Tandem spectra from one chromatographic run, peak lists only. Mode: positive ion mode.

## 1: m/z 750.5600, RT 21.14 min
184.051 82; 185.052 15; 186.144 3; 359.286 3; 364.249 11;
387.313 5; 390.407 15; 392.328 13; 603.674 4; 604.628 3;
609.682 4; 625.584 100; 626.572 73; 663.560 10; 706.686 5;
707.718 10; 732.490 10

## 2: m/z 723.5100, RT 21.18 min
184.087 17; 185.088 4; 186.161 10; 361.277 3; 439.339 4;
493.305 3; 537.222 4; 563.892 5; 576.692 8; 577.713 6;
582.588 4; 593.391 8; 598.529 10; 599.591 26; 603.720 5;
608.429 6; 618.558 4; 625.589 57; 635.490 6; 663.567 38;
664.457 100; 679.493 15; 694.674 4; 704.832 6; 705.613 24;
706.771 10; 714.466 9; 715.169 5

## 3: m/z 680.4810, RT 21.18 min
255.221 7; 298.184 6; 307.271 7; 325.369 24; 341.326 7;
349.998 8; 362.421 6; 420.159 8; 495.473 9; 523.672 9;
535.641 59; 557.581 91; 571.962 8; 579.561 9; 600.859 6;
619.846 15; 620.713 24; 623.514 10; 624.593 28; 636.611 6;
644.357 6; 645.740 8; 653.630 6; 661.780 19; 662.632 100;
663.624 72; 671.300 9; 671.989 9

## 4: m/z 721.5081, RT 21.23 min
184.074 100; 185.078 23; 186.079 12

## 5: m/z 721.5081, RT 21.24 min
184.032 100; 185.080 25; 186.014 13; 479.383 6; 480.487 5;
597.701 3

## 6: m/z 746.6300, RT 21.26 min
184.072 100; 185.079 15; 603.762 7; 604.738 13; 605.625 71;
728.728 8; 746.629 4

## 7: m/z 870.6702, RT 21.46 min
490.443 14; 810.704 4; 811.663 25; 812.662 100; 852.455 4;
853.448 4

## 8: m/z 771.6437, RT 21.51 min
184.053 100; 711.643 18; 712.626 5; 753.708 13

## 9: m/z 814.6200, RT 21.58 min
184.046 100; 185.052 16; 771.547 8

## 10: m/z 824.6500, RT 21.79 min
184.061 100; 185.056 26; 186.064 6; 506.476 7; 554.396 3;
640.690 3; 641.570 5; 681.891 14; 682.511 5; 683.647 3;
764.634 19; 765.601 40; 781.664 11; 794.829 5

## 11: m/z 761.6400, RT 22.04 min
184.064 100; 185.029 29; 186.027 8; 742.744 5; 743.771 18

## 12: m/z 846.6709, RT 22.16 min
184.049 7; 663.718 4; 786.640 4; 787.680 62; 788.708 100;
816.412 16; 829.192 3; 829.865 4; 833.893 3; 837.415 12

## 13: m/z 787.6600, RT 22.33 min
184.082 100; 185.066 22; 186.091 6; 768.797 7; 769.720 17

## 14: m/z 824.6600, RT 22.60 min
184.033 100; 641.611 6; 763.790 8; 764.716 50; 765.626 49;
794.912 3

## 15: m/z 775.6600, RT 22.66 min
184.069 100; 185.029 19; 186.030 3; 756.666 16; 757.659 8

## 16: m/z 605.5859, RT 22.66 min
299.267 67; 345.379 3; 346.341 57; 569.626 5; 570.578 74;
587.949 11; 588.590 100

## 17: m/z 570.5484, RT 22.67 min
121.107 4; 123.111 5; 135.101 9; 137.133 6; 149.142 7;
151.160 4; 207.248 4; 225.237 52; 272.305 100; 299.275 42;
328.338 19; 496.551 10; 553.439 7

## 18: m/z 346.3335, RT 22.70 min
80.993 4; 83.104 4; 84.116 2; 93.039 3; 95.089 4;
96.099 2; 97.087 6; 98.097 2; 100.139 3; 107.139 2;
109.086 3; 111.088 3; 121.078 9; 123.151 2; 124.061 2;
135.056 13; 136.120 2; 149.126 5; 153.177 2; 158.207 3;
253.300 6; 254.274 34; 271.299 7; 272.317 56; 329.233 2;
346.331 100

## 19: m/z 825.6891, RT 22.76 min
184.043 100; 765.675 10; 766.618 24; 807.708 20

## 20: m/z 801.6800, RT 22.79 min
184.115 100; 184.994 16; 782.707 17; 783.706 8

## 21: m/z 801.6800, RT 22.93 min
184.021 100; 185.025 15; 782.748 11; 783.724 8; 801.671 5

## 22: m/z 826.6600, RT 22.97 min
184.029 100; 185.053 17; 186.048 6; 766.602 7; 767.668 12;
796.566 23; 797.303 10

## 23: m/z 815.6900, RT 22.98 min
125.000 4; 184.074 100; 185.078 23; 186.078 8

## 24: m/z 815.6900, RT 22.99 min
184.033 100; 185.053 27; 186.048 10; 690.743 7; 691.672 10;
796.787 5; 797.761 29

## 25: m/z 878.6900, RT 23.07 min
184.062 100; 185.017 16; 186.066 5; 591.573 4; 694.658 4;
695.680 4; 818.754 4; 819.741 7

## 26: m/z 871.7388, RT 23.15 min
633.597 13; 688.609 100; 689.833 8; 811.640 7; 812.626 50;
813.794 60; 825.891 5; 835.984 5; 836.956 8; 850.269 5;
853.121 4; 853.874 15; 854.762 6

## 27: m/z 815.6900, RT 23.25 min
184.077 100; 185.070 24; 186.107 8; 797.813 30

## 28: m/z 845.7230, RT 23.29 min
104.107 14; 184.074 100; 185.078 12; 186.078 6; 215.030 4;
264.269 11; 369.982 4; 371.977 3; 390.375 4; 491.294 4;
491.796 7; 520.831 9; 521.334 16; 521.833 15; 522.330 4;
612.609 20; 613.618 11; 630.625 5; 638.624 5; 639.376 3;
768.064 4

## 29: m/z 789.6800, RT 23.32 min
184.067 100; 185.075 20; 770.747 13; 771.751 10

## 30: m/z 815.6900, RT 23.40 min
184.061 100; 185.056 27; 186.067 9; 797.777 28

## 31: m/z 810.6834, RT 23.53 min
146.982 18; 184.074 100; 264.269 4; 283.266 4; 555.363 3;
626.587 61; 627.591 69; 750.579 20; 751.584 23

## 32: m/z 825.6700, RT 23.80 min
146.982 7; 640.602 8; 641.606 32; 642.609 70; 765.599 30;
766.601 100; 825.677 24

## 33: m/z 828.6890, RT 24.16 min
184.034 100; 632.797 4; 633.760 3; 768.745 6; 769.749 4;
798.446 42; 799.295 17; 799.926 6; 810.781 5; 811.651 5

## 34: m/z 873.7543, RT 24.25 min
184.083 6; 526.505 8; 590.563 8; 599.628 13; 600.573 7;
615.510 8; 632.734 8; 635.501 42; 690.078 23; 690.792 17;
704.782 6; 731.534 6; 743.506 6; 757.771 8; 787.603 6;
813.690 22; 814.587 27; 815.679 33; 832.804 7; 837.745 60;
838.718 23; 839.787 10; 843.590 8; 844.444 15; 845.442 10;
855.154 38; 855.879 100; 856.775 41

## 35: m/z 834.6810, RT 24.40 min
834.212 1; 834.283 1; 834.358 1; 834.428 1; 834.683 100;
834.940 1; 835.014 1; 835.085 1; 835.160 1

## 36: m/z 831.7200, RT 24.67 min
184.049 100; 185.027 19; 185.997 5; 813.122 3; 813.784 21;
831.710 33

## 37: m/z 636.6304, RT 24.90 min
618.637 100; 619.476 7; 628.000 4; 636.637 54

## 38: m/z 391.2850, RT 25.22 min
71.046 12; 72.049 5; 99.074 3; 113.087 29; 127.059 3;
149.020 100; 150.022 54; 167.005 16; 168.093 11; 195.210 5;
261.185 10; 262.159 14; 279.126 46; 280.131 84; 329.153 4;
332.146 8; 333.196 4; 334.345 4; 348.241 3; 350.234 5;
351.137 4; 356.077 4; 357.207 7; 373.355 8; 374.225 25;
375.172 21; 391.281 68

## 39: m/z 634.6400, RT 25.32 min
252.270 11; 253.273 12; 254.277 4; 264.270 77; 265.273 100;
266.279 28; 282.280 18; 283.284 24; 284.287 6; 368.390 11;
369.394 3; 616.640 20; 634.648 5

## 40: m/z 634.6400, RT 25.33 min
264.322 43; 265.261 47; 266.270 19; 282.291 6; 283.284 6;
368.403 4; 369.419 4; 603.654 10; 604.644 11; 615.662 70;
616.621 100; 617.432 3

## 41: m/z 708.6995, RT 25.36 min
311.277 5; 341.297 5; 409.418 7; 411.454 8; 451.680 4;
452.494 5; 453.239 4; 494.461 4; 578.492 4; 594.692 8;
603.489 4; 623.321 4; 632.681 51; 634.371 6; 648.535 15;
649.458 6; 650.709 82; 651.798 4; 652.578 6; 662.594 4;
663.563 58; 664.602 5; 672.492 7; 673.680 12; 681.793 5;
689.708 10; 690.741 100; 691.609 39

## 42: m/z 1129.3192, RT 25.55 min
147.066 20; 149.046 100; 184.074 19; 207.032 20; 221.085 90;
222.086 34; 223.080 16; 225.044 64; 226.045 20; 239.096 36;
267.000 16; 281.052 70; 282.053 30; 283.050 24; 285.010 34;
299.063 59; 300.063 28; 301.060 20; 341.019 60; 342.019 35;
343.017 31; 355.072 69; 356.073 57; 357.069 40; 359.030 54;
360.030 29; 361.026 24; 415.038 17

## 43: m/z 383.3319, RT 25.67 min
123.138 8; 137.124 7; 157.091 8; 175.222 6; 183.153 5;
193.205 5; 197.095 5; 209.088 7; 211.178 7; 225.246 6;
243.263 5; 251.107 6; 253.174 21; 257.309 5; 269.193 5;
271.319 7; 281.301 5; 295.177 16; 301.279 5; 309.286 6;
323.193 27; 325.231 8; 327.146 23; 337.257 7; 347.262 7;
355.379 6; 364.655 9; 365.355 100

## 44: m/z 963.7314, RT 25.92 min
109.065 3; 165.128 10; 235.170 8; 291.233 100; 292.236 8;
329.249 3; 347.260 13; 655.496 5

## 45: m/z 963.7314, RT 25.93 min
291.225 23; 347.249 15; 655.520 100; 945.835 22; 946.844 3

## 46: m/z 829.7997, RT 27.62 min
95.086 8; 109.102 5; 123.117 3; 225.222 10; 272.298 7;
523.474 45; 570.549 100

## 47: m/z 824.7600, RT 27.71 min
523.557 22; 524.556 60; 525.564 55; 549.576 24; 550.565 85;
551.561 100; 552.577 23; 553.595 25; 577.601 6; 578.610 34;
579.600 44; 807.861 22

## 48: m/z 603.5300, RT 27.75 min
159.187 6; 189.230 7; 245.305 26; 249.286 6; 264.333 47;
301.317 8; 319.369 82; 320.375 100; 321.361 47; 322.364 17;
323.382 9; 336.410 7; 337.381 15; 338.383 15; 339.402 63;
340.387 34; 341.374 7; 490.496 6; 510.584 27; 511.562 8;
527.614 8; 528.622 75; 529.600 38; 545.627 10; 546.630 90;
547.622 22; 584.640 24; 585.641 9

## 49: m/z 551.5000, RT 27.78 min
123.141 10; 135.169 4; 137.139 10; 151.160 7; 165.205 4;
221.222 10; 237.258 7; 238.246 8; 239.224 100; 240.183 5;
265.287 5; 313.321 6; 314.313 9

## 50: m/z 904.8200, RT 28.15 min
95.085 5; 109.101 4; 121.102 4; 135.117 4; 247.242 3;
265.253 10; 266.257 9; 603.536 26; 604.540 95; 605.544 100

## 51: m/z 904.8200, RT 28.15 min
603.747 35; 604.688 100; 605.581 60; 886.936 11; 887.928 19

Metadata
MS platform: LTQ Velos ETD
Sample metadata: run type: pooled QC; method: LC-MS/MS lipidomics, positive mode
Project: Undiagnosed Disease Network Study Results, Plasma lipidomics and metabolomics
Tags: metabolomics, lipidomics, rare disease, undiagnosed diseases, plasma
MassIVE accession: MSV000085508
